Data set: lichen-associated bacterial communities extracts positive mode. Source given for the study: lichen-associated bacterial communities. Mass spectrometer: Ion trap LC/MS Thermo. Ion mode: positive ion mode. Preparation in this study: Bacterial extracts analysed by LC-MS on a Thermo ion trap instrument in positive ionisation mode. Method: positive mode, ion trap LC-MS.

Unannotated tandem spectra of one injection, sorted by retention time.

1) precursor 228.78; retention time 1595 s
mass/charge	I(rel)
110.91	365
121.28	305
128.81	3657
146.83	3867
154.84	475
185.98	624
187.76	459
192.78	1288
201.12	351
202.86	359
207.40	410
210.06	2470
210.89	9999
229.07	1894

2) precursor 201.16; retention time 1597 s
mass/charge	I(rel)
83.04	471
100.91	472
110.86	1099
119.13	514
128.73	9999
146.79	2091
158.78	559
159.81	912
164.88	1001
171.96	435
172.91	477
177.44	555
182.88	5004
201.39	573

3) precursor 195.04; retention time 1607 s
mass/charge	I(rel)
57.71	766
94.00	933
113.02	442
121.13	460
132.94	1308
134.99	6679
138.05	9999
158.77	853
166.87	873
170.67	402
171.63	1214
177.00	909
188.78	461
195.09	2086

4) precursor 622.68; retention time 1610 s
mass/charge	I(rel)
236.18	2092
397.36	3078
408.12	5800
536.97	6757
554.10	4543
554.98	3120
558.15	2287
560.74	9999
564.15	2780
586.31	6948
595.09	5605
604.90	3425
607.20	4316
622.70	4055

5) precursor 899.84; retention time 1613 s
mass/charge	I(rel)
486.18	2251
599.86	1959
687.98	1787
709.27	3444
788.57	9999
811.22	1731
830.45	2522
831.93	3027
839.54	3464
840.82	2201
852.34	2514
857.82	3213
860.46	2250
864.03	2013

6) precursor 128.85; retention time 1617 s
mass/charge	I(rel)
43.93	3940
88.68	2602
101.06	6493
110.65	9999

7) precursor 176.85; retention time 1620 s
mass/charge	I(rel)
107.87	710
118.93	2986
120.87	2357
135.15	549
148.25	2242
148.93	4157
153.85	1527
158.84	9550
165.16	1036
176.67	9999

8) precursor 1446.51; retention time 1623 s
mass/charge	I(rel)
816.18	995
978.53	932
1072.45	1344
1121.72	900
1179.25	2352
1261.34	6381
1279.92	1313
1293.26	1972
1310.38	1918
1312.32	1781
1372.46	1800
1377.55	909
1428.75	9999
1444.32	1452

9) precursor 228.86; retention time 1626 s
mass/charge	I(rel)
127.28	796
128.11	900
128.86	2844
146.80	6987
182.96	803
186.16	586
193.02	1051
200.17	2257
201.09	1341
204.81	896
209.36	1534
210.19	1533
210.91	9999
229.13	897

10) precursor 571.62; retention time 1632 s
mass/charge	I(rel)
366.14	2866
367.01	3957
370.23	3991
415.47	2474
473.48	4665
502.67	4790
511.03	4736
523.94	5405
525.94	2363
528.03	4006
529.78	6611
542.73	9833
553.11	2822
571.46	9999

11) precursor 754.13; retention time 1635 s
mass/charge	I(rel)
390.30	6191
445.07	7963
502.97	9999
577.19	4248
617.55	5141
619.68	3313
629.94	2961
660.58	7494
685.71	8554
709.48	6586
711.09	2873
720.20	3315
723.62	4196
735.44	6240

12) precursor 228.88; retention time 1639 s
mass/charge	I(rel)
128.20	1576
128.84	4018
132.01	900
140.89	1588
146.76	9999
186.52	1662
188.01	881
192.40	856
193.01	2381
199.93	796
201.21	1044
210.13	2810
210.92	7792
229.20	1212

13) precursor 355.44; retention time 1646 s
mass/charge	I(rel)
181.16	1564
187.18	1880
197.28	2016
199.15	2993
207.08	1961
213.05	4050
223.06	2098
227.06	3527
239.16	1579
241.15	2092
245.08	1568
273.14	2585
319.14	6928
337.14	9999

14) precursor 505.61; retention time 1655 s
mass/charge	I(rel)
221.21	1243
283.55	1078
313.26	1680
343.11	1372
347.08	9999
348.10	3820
380.01	1402
382.99	1352
403.50	1617
418.08	991
438.04	1852
458.78	1219
481.03	1171
486.62	2081

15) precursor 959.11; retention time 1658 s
mass/charge	I(rel)
559.77	3916
645.05	5644
778.61	3662
807.87	5458
815.42	4233
823.14	5903
846.27	3718
870.97	7363
891.35	5317
896.69	5463
898.47	4848
900.86	8857
914.55	9999
941.54	5751

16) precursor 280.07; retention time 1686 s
mass/charge	I(rel)
121.19	1509
143.90	1666
148.52	2204
167.89	2025
184.12	1330
197.85	1261
205.11	3082
222.87	1626
235.79	4655
236.46	1541
252.38	2939
262.02	3131
278.06	3606
280.18	9999

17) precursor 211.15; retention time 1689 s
mass/charge	I(rel)
69.93	3078
85.99	6562
126.99	1224
135.81	967
138.00	882
154.97	2123
164.99	832
167.34	2464
169.01	898
182.38	2092
183.10	9999
192.94	8002
194.11	3154
211.34	2925

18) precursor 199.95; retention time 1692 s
mass/charge	I(rel)
99.75	365
110.97	310
113.85	456
157.54	1000
158.71	9999
171.19	378
174.94	1218
175.87	1745
176.58	8378
181.20	604
182.08	522
196.90	363
200.14	925

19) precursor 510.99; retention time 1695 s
mass/charge	I(rel)
146.81	4257
327.13	4719
398.01	3383
412.37	3034
425.36	4099
440.87	2472
460.07	4675
464.90	9999
475.14	3203
480.14	2428
483.24	3396
485.14	2153
492.26	7397
511.24	6791

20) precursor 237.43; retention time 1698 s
mass/charge	I(rel)
115.76	1996
174.63	2566
176.95	1082
180.84	1379
186.55	1999
191.26	1774
206.10	1549
210.11	2656
212.93	2306
213.75	1815
214.57	2512
219.09	6513
222.79	3645
237.08	9999

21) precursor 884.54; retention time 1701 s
mass/charge	I(rel)
579.98	3874
628.18	4204
654.66	3877
663.80	5248
680.61	3613
715.77	2729
747.96	8915
752.38	9999
816.76	2966
823.11	4243
826.63	2749
856.06	5180
868.37	3481
884.62	2749

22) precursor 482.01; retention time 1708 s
mass/charge	I(rel)
279.79	7122
323.24	6110
328.97	3636
342.96	3900
361.33	6106
399.13	5888
402.19	9438
415.83	7436
450.24	9999
455.00	5713
463.08	3798
464.24	3226
478.42	8309
481.91	5764

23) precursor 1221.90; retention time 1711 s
mass/charge	I(rel)
775.95	871
778.01	1153
878.12	3169
890.08	2440
958.13	926
977.89	3737
978.63	2335
989.98	7846
990.97	1600
996.64	1100
1089.88	9999
1090.69	1688
1109.36	959
1221.60	1921

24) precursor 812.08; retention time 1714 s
mass/charge	I(rel)
503.34	2788
512.10	2368
607.80	2483
626.98	2927
668.00	4602
684.67	2636
692.96	4209
693.56	2568
713.39	6015
727.60	4177
743.89	5956
750.64	2522
786.92	9999
793.58	4077

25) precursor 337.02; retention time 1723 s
mass/charge	I(rel)
125.96	3364
222.36	1612
225.06	1673
234.01	9999
273.91	4609
278.58	1487
279.21	3364
293.08	1627
302.77	1527
304.46	3361
310.76	2108
318.06	2430
319.13	9867
337.31	2761

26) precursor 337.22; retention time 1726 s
mass/charge	I(rel)
216.45	6030
233.83	8505
273.13	3091
274.26	5961
279.13	9999
280.95	4638
282.13	2763
293.09	3220
305.43	3862
309.20	4152
310.25	3325
318.83	6791
319.44	6259
337.31	9486

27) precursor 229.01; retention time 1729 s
mass/charge	I(rel)
82.66	844
127.10	1052
128.87	9047
140.97	1120
146.73	8139
171.70	755
172.82	1009
184.13	576
193.04	1533
201.05	1023
206.85	667
210.05	1697
210.89	9999
229.00	3171

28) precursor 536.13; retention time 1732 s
mass/charge	I(rel)
227.97	1560
233.16	3144
285.17	5620
286.09	2654
299.16	4848
359.72	1869
478.01	1542
487.54	3217
493.36	2313
517.30	2705
518.28	9999
520.20	3791
534.42	3654
536.51	4177

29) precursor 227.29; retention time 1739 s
mass/charge	I(rel)
86.03	5039
100.11	963
116.98	1272
142.92	969
144.96	1727
152.93	781
158.79	8280
167.01	796
181.12	1481
194.99	804
199.16	3488
208.92	9999
209.95	1268
226.98	2379

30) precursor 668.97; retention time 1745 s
mass/charge	I(rel)
448.90	2810
475.20	2749
516.25	2788
525.24	5976
527.17	6728
558.95	4575
570.67	2534
582.62	2180
600.16	4570
624.87	9999
626.34	7245
631.30	5087
650.10	5126
651.44	4638

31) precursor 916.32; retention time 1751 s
mass/charge	I(rel)
393.63	5102
679.23	6244
695.68	7968
702.87	3471
818.62	9999
830.50	4179
833.36	2737
846.90	2744
847.86	5605
869.59	3457
870.79	2317
879.44	2477
887.02	4140
897.34	4582

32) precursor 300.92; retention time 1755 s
mass/charge	I(rel)
172.90	5327
187.06	3464
213.20	4514
217.29	4023
252.80	4077
254.96	3659
263.73	3921
273.39	4379
277.62	7406
278.33	4050
282.42	9999
283.19	8622
292.26	4170
301.12	9496

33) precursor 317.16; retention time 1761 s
mass/charge	I(rel)
193.35	791
209.00	3567
221.17	1080
222.08	784
223.17	2043
235.14	5659
247.15	2251
248.55	908
261.12	3859
263.21	2042
275.26	6645
298.96	1882
302.24	2280
317.18	9999

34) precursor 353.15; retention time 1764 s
mass/charge	I(rel)
131.13	382
224.97	417
234.95	676
239.22	301
245.02	529
252.91	2090
271.09	5854
285.03	588
317.23	4367
335.07	9999

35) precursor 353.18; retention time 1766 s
mass/charge	I(rel)
226.86	411
235.18	646
240.93	424
252.31	689
253.10	3596
259.28	458
271.09	9999
285.22	849
293.12	838
297.03	919
311.24	399
317.21	5727
334.52	1922
335.20	9213

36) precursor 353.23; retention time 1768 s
mass/charge	I(rel)
207.07	739
238.98	528
243.19	423
244.76	917
251.10	616
252.53	1042
253.15	1815
267.06	411
271.05	7387
278.92	795
285.17	1369
307.20	874
317.16	6381
335.13	9999

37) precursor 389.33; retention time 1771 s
mass/charge	I(rel)
252.99	776
270.98	2038
317.19	1075
335.11	3884
352.32	599
353.14	9999
371.12	6801

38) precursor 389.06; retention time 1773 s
mass/charge	I(rel)
244.97	431
253.07	558
270.43	478
271.12	1390
317.18	1217
335.06	3112
353.15	9999
371.05	8266

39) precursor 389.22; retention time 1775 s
mass/charge	I(rel)
235.13	304
245.04	654
253.01	540
271.06	2418
317.06	1232
335.10	4775
346.95	616
352.47	853
353.14	9999
370.29	484
371.11	7436
389.30	354

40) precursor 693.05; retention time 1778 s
mass/charge	I(rel)
430.33	3308
509.22	1348
549.08	1892
566.89	2374
604.44	2566
624.82	6908
627.12	5336
640.88	1590
646.94	4306
657.76	2556
669.70	2112
673.97	3957
675.06	9999
693.31	2717

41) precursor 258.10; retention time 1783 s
mass/charge	I(rel)
84.89	745
110.69	832
167.00	393
183.27	892
201.33	353
238.97	496
240.18	9999
240.83	341
258.28	3672

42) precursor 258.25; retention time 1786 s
mass/charge	I(rel)
82.77	1124
229.89	431
234.73	1510
238.59	402
240.16	9999
241.25	1557
258.33	1117

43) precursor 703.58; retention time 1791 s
mass/charge	I(rel)
304.17	8681
381.19	3149
515.80	4089
525.42	5439
551.02	6157
560.43	3552
565.54	3022
577.01	4123
585.07	3957
599.85	3203
611.07	9999
657.10	6323
674.72	3374
685.08	2834

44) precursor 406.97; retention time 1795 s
mass/charge	I(rel)
335.07	422
353.13	7411
371.11	3816
388.00	311
389.00	9999

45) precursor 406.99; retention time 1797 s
mass/charge	I(rel)
335.16	388
353.20	5385
371.04	3217
389.04	9999

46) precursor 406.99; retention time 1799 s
mass/charge	I(rel)
222.20	396
334.72	392
335.34	724
353.11	7470
370.39	611
371.10	6147
388.28	360
389.02	9999

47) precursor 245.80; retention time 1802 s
mass/charge	I(rel)
117.17	3334
120.11	9999
129.09	3288
158.97	2156
171.17	4043
183.13	2754
190.35	2495
199.29	6316
201.99	2187
202.64	5826
217.10	7495
218.23	2310
225.41	2615
227.35	5990

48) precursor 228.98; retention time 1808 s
mass/charge	I(rel)
111.08	842
128.75	4401
146.79	5668
156.01	1356
159.91	1037
186.92	2717
201.15	890
205.66	847
207.87	1146
210.09	3303
210.98	9999
216.78	944
218.63	1256
229.32	2375

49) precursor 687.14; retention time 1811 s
mass/charge	I(rel)
340.82	1606
430.11	1413
484.49	1256
499.30	2771
504.05	2318
550.63	2500
560.15	3757
570.73	1803
584.58	3693
618.74	1695
627.24	1921
643.78	1456
655.08	3928
668.56	9999

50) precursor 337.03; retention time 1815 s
mass/charge	I(rel)
146.05	2422
228.00	3025
245.78	2405
265.36	6625
275.09	2776
277.11	4985
293.18	5454
309.10	9125
317.03	2783
318.44	5932
319.35	3440
320.22	5185
323.35	4253
337.03	9999

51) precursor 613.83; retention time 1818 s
mass/charge	I(rel)
297.08	1040
354.14	2483
363.07	677
372.10	3278
393.20	2195
463.12	496
537.80	1327
545.75	2907
577.32	438
586.42	2512
595.05	1269
596.38	1004
613.51	9999
614.11	2473

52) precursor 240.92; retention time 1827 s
mass/charge	I(rel)
81.04	4487
110.93	4784
127.58	3132
171.29	3665
180.03	5629
183.04	8542
185.37	4106
194.87	6038
198.29	2642
212.03	3352
217.66	3635
220.32	2957
226.82	9999
241.30	8846

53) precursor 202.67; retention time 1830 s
mass/charge	I(rel)
99.03	770
116.67	1297
121.16	1584
124.78	1107
133.28	983
147.52	2156
158.99	2856
160.56	903
168.49	1283
175.01	1424
178.88	902
184.79	9999
197.69	1522
203.03	2268

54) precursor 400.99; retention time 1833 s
mass/charge	I(rel)
146.56	947
198.88	728
211.00	659
215.74	1111
246.96	1651
286.57	651
314.48	1705
315.10	9999
316.20	931
344.27	983
359.34	597
382.15	834
383.20	1615
401.22	651

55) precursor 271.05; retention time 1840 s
mass/charge	I(rel)
81.03	858
82.88	753
85.95	802
86.91	2287
97.97	1340
98.91	9999
116.95	904
168.98	3840
184.81	4226
227.99	867
247.64	843
265.27	785
266.42	852
271.17	1188

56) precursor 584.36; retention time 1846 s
mass/charge	I(rel)
409.69	468
444.45	334
509.86	412
515.90	395
516.79	309
520.33	9999
521.34	1488
524.04	453
554.87	430
566.09	1091
567.48	316
568.21	418

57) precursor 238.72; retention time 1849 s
mass/charge	I(rel)
80.91	2134
120.98	4262
130.33	1870
168.74	1567
175.14	3928
178.53	1423
182.86	9999
202.95	1522
209.97	4062
211.06	2514
220.10	4836
220.99	8017
223.87	2008
235.31	1682

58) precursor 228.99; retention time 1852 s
mass/charge	I(rel)
81.12	1233
111.01	1926
127.75	1341
128.79	9081
146.83	5117
155.01	1130
158.36	874
186.47	850
192.73	2558
200.16	876
209.74	5678
210.81	9999
214.90	967
229.24	4172

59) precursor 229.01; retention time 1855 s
mass/charge	I(rel)
100.76	1981
127.89	1210
128.83	6533
130.82	1003
140.41	837
146.86	9999
182.84	1406
187.10	1859
193.07	1950
199.99	939
201.16	1296
210.17	5644
210.96	8236
229.17	906

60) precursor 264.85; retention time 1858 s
mass/charge	I(rel)
147.21	3627
163.05	3621
201.15	2415
208.41	2530
209.12	7167
217.07	5461
218.99	8745
220.07	3176
221.01	3252
222.53	4470
247.11	9999
249.89	5748
251.53	2559
254.35	3112
